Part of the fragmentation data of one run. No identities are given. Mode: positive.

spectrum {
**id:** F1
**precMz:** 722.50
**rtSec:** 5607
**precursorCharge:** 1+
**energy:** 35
MZ, I(rel) %
291.29, 8
579.19, 5
661.43, 4
704.78, 13
705.43, 100
}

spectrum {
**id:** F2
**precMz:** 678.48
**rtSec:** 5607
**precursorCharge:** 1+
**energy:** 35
MZ, I(rel) %
291.30, 8
535.44, 5
661.40, 100
}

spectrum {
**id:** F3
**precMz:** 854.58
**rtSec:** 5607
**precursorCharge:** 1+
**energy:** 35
MZ, I(rel) %
309.06, 7
353.21, 4
529.14, 6
699.54, 4
712.30, 7
811.10, 4
837.37, 98
838.38, 100
}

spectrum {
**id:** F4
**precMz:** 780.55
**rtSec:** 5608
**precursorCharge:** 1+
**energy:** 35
MZ, I(rel) %
235.31, 8
243.49, 7
247.33, 7
265.27, 9
279.27, 10
291.10, 34
291.88, 7
292.57, 13
364.02, 9
393.46, 11
397.07, 9
467.53, 13
468.22, 20
485.54, 11
661.30, 13
662.25, 12
719.24, 9
721.58, 7
731.40, 8
749.39, 100
750.42, 71
762.16, 11
}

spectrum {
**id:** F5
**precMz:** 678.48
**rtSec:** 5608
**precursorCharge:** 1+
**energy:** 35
MZ, I(rel) %
291.14, 4
555.28, 4
661.31, 100
}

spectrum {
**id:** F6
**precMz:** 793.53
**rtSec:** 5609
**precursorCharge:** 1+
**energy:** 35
MZ, I(rel) %
234.95, 15
265.10, 20
291.30, 67
318.58, 23
325.09, 21
334.86, 30
335.59, 37
353.32, 31
384.12, 30
398.63, 13
423.33, 16
485.27, 21
513.30, 31
574.10, 20
661.59, 25
662.52, 30
705.11, 25
706.40, 19
714.56, 15
749.22, 100
749.95, 17
750.55, 22
}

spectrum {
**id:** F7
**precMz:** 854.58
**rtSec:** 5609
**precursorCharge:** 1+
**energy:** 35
MZ, I(rel) %
353.05, 6
837.35, 100
838.35, 49
}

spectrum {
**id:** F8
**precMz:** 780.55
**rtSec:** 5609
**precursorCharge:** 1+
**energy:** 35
MZ, I(rel) %
255.25, 14
265.25, 6
273.23, 8
291.17, 15
292.30, 6
299.30, 13
335.14, 19
379.53, 6
397.33, 6
397.99, 11
450.18, 5
485.07, 20
509.58, 6
714.88, 7
720.50, 10
749.39, 100
750.38, 92
}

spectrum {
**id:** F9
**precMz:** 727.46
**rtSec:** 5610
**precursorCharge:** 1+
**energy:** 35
MZ, I(rel) %
243.07, 4
271.18, 9
331.35, 6
375.35, 10
391.31, 6
463.35, 29
464.45, 6
479.50, 10
601.59, 22
602.59, 6
641.57, 100
642.57, 26
655.56, 10
709.54, 5
}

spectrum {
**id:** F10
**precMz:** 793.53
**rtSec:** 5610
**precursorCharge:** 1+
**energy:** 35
MZ, I(rel) %
248.25, 16
291.15, 45
344.50, 18
353.36, 27
355.50, 31
366.57, 25
397.41, 17
403.45, 14
423.53, 25
441.22, 27
466.88, 18
469.38, 20
485.20, 41
513.76, 17
668.40, 41
687.08, 15
705.48, 100
706.30, 18
719.41, 20
748.96, 23
749.68, 85
776.43, 45
}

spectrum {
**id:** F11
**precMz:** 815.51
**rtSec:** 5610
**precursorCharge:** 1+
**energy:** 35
MZ, I(rel) %
331.39, 5
419.49, 7
435.42, 5
463.37, 15
479.29, 8
523.33, 8
551.46, 20
567.51, 8
568.56, 6
595.48, 11
689.55, 7
729.54, 100
730.58, 37
731.78, 7
743.56, 6
744.58, 5
815.62, 79
}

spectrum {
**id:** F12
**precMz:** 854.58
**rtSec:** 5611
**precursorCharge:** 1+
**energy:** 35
MZ, I(rel) %
317.35, 5
353.30, 6
397.17, 10
423.40, 6
440.95, 10
469.38, 5
711.23, 8
749.65, 9
750.40, 4
811.12, 4
837.37, 100
838.45, 90
}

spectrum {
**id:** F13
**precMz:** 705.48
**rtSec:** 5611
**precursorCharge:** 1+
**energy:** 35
MZ, I(rel) %
247.20, 34
261.10, 14
265.16, 21
291.19, 100
292.35, 52
308.93, 15
335.20, 79
353.05, 23
359.23, 19
387.27, 23
397.24, 23
405.22, 15
425.38, 16
529.14, 30
574.37, 32
579.22, 36
599.46, 27
617.80, 35
660.66, 14
661.28, 67
662.08, 38
669.40, 13
}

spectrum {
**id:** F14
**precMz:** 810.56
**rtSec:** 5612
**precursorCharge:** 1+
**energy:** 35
MZ, I(rel) %
291.28, 9
335.16, 4
749.41, 5
793.37, 100
}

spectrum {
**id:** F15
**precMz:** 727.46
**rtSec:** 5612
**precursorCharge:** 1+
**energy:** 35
MZ, I(rel) %
271.18, 5
375.42, 4
419.30, 5
463.45, 29
464.39, 6
479.38, 16
506.95, 5
507.59, 6
508.29, 5
601.45, 20
602.62, 5
641.51, 100
642.48, 30
655.56, 19
656.49, 12
665.25, 5
709.59, 7
727.42, 14
}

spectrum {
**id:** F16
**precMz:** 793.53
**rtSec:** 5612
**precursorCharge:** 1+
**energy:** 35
MZ, I(rel) %
291.34, 41
292.34, 37
308.96, 50
311.06, 16
335.13, 14
343.19, 41
397.22, 16
469.22, 20
485.42, 26
494.05, 35
514.40, 17
541.62, 14
559.68, 32
565.29, 15
623.09, 24
653.70, 51
668.52, 34
705.25, 96
749.38, 29
750.67, 27
758.93, 15
776.44, 100
}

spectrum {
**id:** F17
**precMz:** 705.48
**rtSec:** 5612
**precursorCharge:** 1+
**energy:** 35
MZ, I(rel) %
218.94, 21
247.35, 27
255.16, 14
265.02, 19
291.18, 77
292.23, 37
299.25, 28
335.26, 52
336.32, 15
397.30, 17
441.33, 26
492.97, 14
579.18, 49
580.41, 20
599.37, 20
617.32, 51
618.25, 14
661.42, 100
662.39, 32
679.23, 16
687.48, 22
688.40, 22
}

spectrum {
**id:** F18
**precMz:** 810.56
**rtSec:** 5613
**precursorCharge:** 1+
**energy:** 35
MZ, I(rel) %
291.13, 4
335.07, 5
793.32, 100
}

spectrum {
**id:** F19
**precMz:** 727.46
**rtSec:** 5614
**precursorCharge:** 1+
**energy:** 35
MZ, I(rel) %
271.17, 5
287.23, 8
331.25, 6
375.24, 5
376.31, 4
435.47, 15
463.41, 30
464.46, 10
479.43, 8
507.32, 5
601.50, 22
602.43, 5
641.50, 100
642.54, 19
655.50, 12
727.61, 8
}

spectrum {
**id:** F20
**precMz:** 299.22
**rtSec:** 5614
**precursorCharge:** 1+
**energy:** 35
MZ, I(rel) %
94.98, 9
137.13, 4
154.92, 100
263.24, 4
280.21, 6
281.25, 17
}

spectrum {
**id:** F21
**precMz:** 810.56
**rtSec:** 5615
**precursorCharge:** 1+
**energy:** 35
MZ, I(rel) %
291.23, 7
335.07, 4
792.80, 6
793.46, 100
}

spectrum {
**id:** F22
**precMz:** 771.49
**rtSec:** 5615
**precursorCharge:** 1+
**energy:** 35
MZ, I(rel) %
287.23, 4
331.33, 6
419.45, 10
463.45, 6
479.34, 6
507.43, 23
523.43, 8
551.52, 8
645.46, 15
685.51, 100
686.51, 27
699.64, 6
771.67, 12
}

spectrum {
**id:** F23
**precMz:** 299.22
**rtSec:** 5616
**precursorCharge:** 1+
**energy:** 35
MZ, I(rel) %
94.87, 15
137.02, 9
154.96, 100
280.27, 11
281.22, 14
}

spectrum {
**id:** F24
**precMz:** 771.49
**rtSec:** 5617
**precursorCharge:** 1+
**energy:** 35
MZ, I(rel) %
419.35, 10
507.38, 11
523.32, 10
551.21, 7
552.57, 5
645.54, 5
646.49, 6
671.52, 5
685.48, 100
686.47, 29
771.72, 8
}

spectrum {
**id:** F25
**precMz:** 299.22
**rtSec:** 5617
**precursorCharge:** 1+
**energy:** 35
MZ, I(rel) %
94.99, 14
137.06, 9
154.95, 100
263.19, 4
280.26, 4
281.27, 10
}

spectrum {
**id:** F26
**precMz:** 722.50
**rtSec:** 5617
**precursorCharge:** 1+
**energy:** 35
MZ, I(rel) %
662.34, 6
706.34, 100
707.41, 28
}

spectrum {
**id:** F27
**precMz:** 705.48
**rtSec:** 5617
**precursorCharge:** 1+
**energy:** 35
MZ, I(rel) %
220.91, 10
247.27, 24
265.11, 14
291.14, 100
299.21, 9
309.24, 23
317.10, 10
335.15, 35
336.07, 19
353.17, 12
379.16, 11
441.31, 14
447.10, 9
469.04, 11
491.10, 8
529.29, 12
579.20, 28
580.27, 14
617.36, 26
618.62, 9
661.32, 55
662.29, 17
}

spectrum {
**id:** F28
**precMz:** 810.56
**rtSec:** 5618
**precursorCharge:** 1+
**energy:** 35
MZ, I(rel) %
291.26, 5
749.34, 5
793.34, 100
794.42, 39
}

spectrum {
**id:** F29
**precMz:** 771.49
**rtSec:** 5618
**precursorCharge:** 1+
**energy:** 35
MZ, I(rel) %
331.15, 6
419.34, 13
436.42, 4
463.47, 8
479.45, 5
507.46, 19
523.18, 6
523.93, 5
551.09, 4
645.57, 6
685.47, 100
686.58, 27
699.59, 9
771.55, 12
}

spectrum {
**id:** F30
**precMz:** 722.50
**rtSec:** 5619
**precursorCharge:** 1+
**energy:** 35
MZ, I(rel) %
706.29, 100
707.42, 23
}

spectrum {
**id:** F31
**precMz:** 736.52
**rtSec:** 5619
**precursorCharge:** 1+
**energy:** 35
MZ, I(rel) %
237.01, 4
278.81, 8
291.27, 22
317.04, 5
321.31, 6
322.92, 8
335.33, 28
352.75, 6
358.83, 8
439.99, 7
573.36, 6
617.14, 14
651.75, 6
705.29, 100
713.75, 8
718.25, 8
719.37, 14
}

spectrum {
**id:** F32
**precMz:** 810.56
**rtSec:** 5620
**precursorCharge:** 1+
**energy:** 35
MZ, I(rel) %
264.85, 5
291.25, 8
334.94, 5
397.13, 4
793.36, 100
794.38, 46
}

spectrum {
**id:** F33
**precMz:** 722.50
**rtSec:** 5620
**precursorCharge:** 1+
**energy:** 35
MZ, I(rel) %
706.31, 100
707.38, 22
}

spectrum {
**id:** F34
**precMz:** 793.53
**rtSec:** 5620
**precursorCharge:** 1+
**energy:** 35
MZ, I(rel) %
291.34, 100
299.29, 24
309.03, 24
316.72, 45
381.29, 32
387.19, 47
395.13, 40
431.03, 61
454.36, 30
476.37, 22
485.17, 85
529.22, 23
573.38, 18
617.36, 33
643.63, 19
662.12, 47
667.26, 98
705.26, 95
747.57, 29
749.25, 45
775.43, 24
778.59, 31
}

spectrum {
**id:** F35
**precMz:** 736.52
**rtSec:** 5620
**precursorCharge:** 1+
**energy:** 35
MZ, I(rel) %
235.47, 5
237.07, 6
243.34, 4
247.30, 8
261.40, 8
262.94, 5
291.11, 27
297.26, 4
335.34, 10
350.06, 8
353.32, 14
397.25, 8
535.26, 7
561.64, 5
573.31, 8
579.27, 14
598.67, 5
617.32, 14
661.37, 25
705.00, 56
705.62, 100
718.38, 20
}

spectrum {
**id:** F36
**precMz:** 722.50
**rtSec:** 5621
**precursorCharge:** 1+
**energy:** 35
MZ, I(rel) %
291.21, 5
335.12, 5
705.34, 100
706.36, 36
}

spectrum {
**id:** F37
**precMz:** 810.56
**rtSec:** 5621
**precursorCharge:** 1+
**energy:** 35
MZ, I(rel) %
291.22, 9
335.22, 6
353.09, 4
749.42, 5
793.37, 100
794.46, 40
}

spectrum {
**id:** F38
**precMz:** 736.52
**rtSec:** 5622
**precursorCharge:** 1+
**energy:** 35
MZ, I(rel) %
247.15, 13
291.21, 22
335.34, 5
573.31, 5
579.31, 16
617.42, 6
661.37, 15
705.39, 100
718.01, 4
}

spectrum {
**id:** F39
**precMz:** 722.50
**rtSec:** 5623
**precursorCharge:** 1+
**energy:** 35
MZ, I(rel) %
291.22, 6
335.16, 4
705.31, 100
706.32, 36
}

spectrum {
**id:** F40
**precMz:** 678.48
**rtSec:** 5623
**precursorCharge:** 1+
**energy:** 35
MZ, I(rel) %
291.22, 7
335.11, 5
535.25, 6
618.12, 5
661.36, 100
662.33, 81
}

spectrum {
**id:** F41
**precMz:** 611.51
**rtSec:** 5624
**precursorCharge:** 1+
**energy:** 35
MZ, I(rel) %
383.39, 40
400.97, 8
467.47, 100
485.06, 34
541.42, 6
}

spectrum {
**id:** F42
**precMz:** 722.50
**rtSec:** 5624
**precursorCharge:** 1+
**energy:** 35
MZ, I(rel) %
291.29, 6
335.15, 5
661.31, 7
705.34, 100
706.44, 37
}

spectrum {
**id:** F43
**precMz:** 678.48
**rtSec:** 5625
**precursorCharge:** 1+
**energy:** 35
MZ, I(rel) %
291.27, 6
335.05, 6
535.30, 4
573.35, 4
661.33, 100
662.35, 63
}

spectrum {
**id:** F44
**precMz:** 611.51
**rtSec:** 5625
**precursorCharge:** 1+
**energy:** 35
MZ, I(rel) %
383.38, 42
401.17, 8
467.48, 100
484.43, 6
485.19, 26
541.53, 6
}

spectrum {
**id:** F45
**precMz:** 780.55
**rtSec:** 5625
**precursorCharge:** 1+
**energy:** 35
MZ, I(rel) %
247.05, 6
289.64, 6
291.21, 31
299.15, 14
307.17, 5
309.11, 9
335.31, 19
441.29, 8
511.36, 12
529.77, 7
705.28, 50
719.11, 4
736.06, 5
744.60, 13
749.39, 100
761.72, 7
762.92, 9
}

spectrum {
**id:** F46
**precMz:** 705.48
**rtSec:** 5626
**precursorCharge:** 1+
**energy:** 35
MZ, I(rel) %
235.18, 13
279.03, 12
291.08, 100
308.90, 15
323.31, 11
335.08, 50
342.91, 17
369.21, 14
379.21, 12
387.55, 11
397.29, 18
424.89, 14
485.16, 23
529.11, 16
535.25, 13
573.37, 15
579.34, 46
598.98, 24
601.45, 16
617.22, 68
661.42, 99
687.20, 19
}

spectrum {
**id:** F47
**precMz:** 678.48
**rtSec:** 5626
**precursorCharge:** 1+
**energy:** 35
MZ, I(rel) %
291.17, 9
661.29, 100
662.37, 61
}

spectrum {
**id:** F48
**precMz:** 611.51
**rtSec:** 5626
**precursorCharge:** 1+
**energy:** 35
MZ, I(rel) %
383.38, 42
401.20, 10
457.33, 7
467.58, 100
484.53, 5
485.21, 33
541.48, 8
}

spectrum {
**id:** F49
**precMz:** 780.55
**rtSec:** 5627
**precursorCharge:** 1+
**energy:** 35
MZ, I(rel) %
247.20, 9
264.89, 5
291.30, 27
317.21, 7
335.14, 12
343.11, 10
353.10, 8
529.36, 5
623.15, 5
705.19, 29
719.33, 8
730.48, 4
749.38, 100
762.17, 7
}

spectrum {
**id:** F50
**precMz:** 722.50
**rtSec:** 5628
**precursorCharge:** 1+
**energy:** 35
MZ, I(rel) %
291.16, 5
335.08, 5
661.36, 5
705.33, 100
}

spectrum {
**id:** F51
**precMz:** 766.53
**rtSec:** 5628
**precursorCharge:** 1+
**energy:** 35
MZ, I(rel) %
291.26, 5
335.20, 4
705.41, 5
749.34, 100
}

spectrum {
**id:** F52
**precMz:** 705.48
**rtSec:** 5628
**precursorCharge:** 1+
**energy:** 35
MZ, I(rel) %
235.07, 25
247.19, 17
255.19, 22
291.18, 60
299.25, 26
309.12, 13
317.33, 11
323.13, 14
335.09, 65
353.26, 41
397.29, 21
425.47, 16
447.09, 18
485.08, 11
491.20, 18
529.22, 14
557.35, 15
573.20, 28
579.10, 46
617.42, 32
661.38, 100
687.53, 18
}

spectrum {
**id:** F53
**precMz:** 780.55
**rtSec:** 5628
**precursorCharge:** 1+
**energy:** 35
MZ, I(rel) %
235.17, 6
247.09, 9
291.14, 12
296.47, 5
310.84, 5
315.25, 5
323.17, 7
335.18, 5
467.35, 7
623.27, 12
635.65, 4
662.11, 5
697.80, 4
701.56, 6
749.38, 100
762.80, 5
}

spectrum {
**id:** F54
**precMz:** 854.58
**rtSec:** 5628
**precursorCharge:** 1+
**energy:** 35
MZ, I(rel) %
265.08, 5
291.42, 11
711.57, 6
749.64, 7
793.44, 10
837.25, 100
}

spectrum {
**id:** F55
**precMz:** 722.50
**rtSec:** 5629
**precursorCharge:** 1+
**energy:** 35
MZ, I(rel) %
291.20, 6
335.12, 5
661.32, 5
705.33, 100
}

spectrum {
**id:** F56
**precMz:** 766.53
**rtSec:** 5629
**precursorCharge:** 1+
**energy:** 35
MZ, I(rel) %
291.24, 6
705.27, 6
749.30, 100
}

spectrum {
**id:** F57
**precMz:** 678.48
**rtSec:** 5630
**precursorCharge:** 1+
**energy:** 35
MZ, I(rel) %
291.24, 5
335.22, 4
573.29, 5
660.87, 12
661.47, 100
}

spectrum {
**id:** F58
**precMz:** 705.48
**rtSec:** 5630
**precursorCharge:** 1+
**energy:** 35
MZ, I(rel) %
221.03, 21
235.14, 14
247.22, 67
255.24, 12
264.52, 20
289.45, 14
291.38, 100
299.21, 19
309.13, 43
317.10, 38
335.24, 40
387.41, 11
397.42, 12
429.52, 12
441.20, 11
493.98, 10
510.96, 13
513.45, 15
579.21, 27
617.36, 32
661.35, 93
687.23, 29
}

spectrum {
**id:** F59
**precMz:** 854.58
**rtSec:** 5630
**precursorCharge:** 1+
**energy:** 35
MZ, I(rel) %
309.12, 5
529.50, 5
711.38, 5
749.56, 4
837.37, 100
}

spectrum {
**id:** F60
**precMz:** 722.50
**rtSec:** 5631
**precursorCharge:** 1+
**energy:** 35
MZ, I(rel) %
291.28, 7
335.13, 6
661.41, 4
705.30, 100
}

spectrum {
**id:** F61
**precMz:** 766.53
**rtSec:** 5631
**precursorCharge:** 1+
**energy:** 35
MZ, I(rel) %
291.21, 7
335.23, 5
749.41, 100
}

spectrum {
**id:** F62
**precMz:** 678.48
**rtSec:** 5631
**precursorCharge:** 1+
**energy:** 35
MZ, I(rel) %
291.26, 8
535.35, 4
617.36, 4
661.32, 100
}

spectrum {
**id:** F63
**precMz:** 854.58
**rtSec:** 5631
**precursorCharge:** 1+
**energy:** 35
MZ, I(rel) %
291.18, 7
335.06, 6
353.11, 4
705.46, 5
711.22, 4
837.44, 100
}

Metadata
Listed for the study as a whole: food metagenome, blank sample
Instrument: LTQ-FT (Thermo Fisher Scientific)
Sample: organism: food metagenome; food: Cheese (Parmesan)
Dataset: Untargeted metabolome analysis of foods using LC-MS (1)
